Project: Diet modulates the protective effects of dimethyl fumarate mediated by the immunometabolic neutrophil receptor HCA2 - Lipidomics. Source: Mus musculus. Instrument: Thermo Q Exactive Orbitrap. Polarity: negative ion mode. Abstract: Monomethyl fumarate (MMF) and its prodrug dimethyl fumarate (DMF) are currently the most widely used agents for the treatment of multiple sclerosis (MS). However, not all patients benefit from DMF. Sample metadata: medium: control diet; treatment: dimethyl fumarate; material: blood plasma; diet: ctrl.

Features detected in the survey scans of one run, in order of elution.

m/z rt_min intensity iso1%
473.327 1.64 1.1e5 -
393.228 1.64 1.0e5 -
438.213 1.64 1.0e5 -
628.325 1.64 7.3e4 -
360.025 1.64 6.9e4 -
568.304 1.64 6.9e4 -
681.055 1.64 4.0e4 -
395.243 1.68 4.7e5 26
315.041 1.68 4.4e5 -
501.322 1.68 3.9e5 40
293.176 1.68 2.0e5 25
761.354 1.68 1.8e5 -
431.220 1.68 1.5e5 28
309.170 1.68 1.2e5 -
681.386 1.68 8.8e4 -
520.303 1.68 4.3e4 -
591.354 1.68 4.0e4 -
604.326 1.72 1.3e5 31
491.338 1.72 8.3e4 -
487.343 1.72 7.8e4 28
457.213 1.72 4.4e4 -
368.985 1.72 3.9e4 -
267.114 1.75 2.7e5 17
349.238 1.75 2.6e5 19
263.165 1.75 1.9e5 19
420.218 1.75 1.7e5 30
499.308 1.75 9.1e4 46
348.233 1.75 7.5e4 -
544.304 1.75 7.0e4 -
301.008 1.75 4.4e4 -
391.285 1.79 1.2e5 23
485.327 1.79 9.9e4 -
281.176 1.79 5.6e4 -
539.305 1.79 4.7e4 -
387.275 1.79 4.0e4 -
695.133 1.81 4.2e4 -
693.135 1.84 6.5e4 -
584.357 1.84 4.8e4 -
313.238 1.87 2.1e5 29
323.186 1.87 4.6e4 -
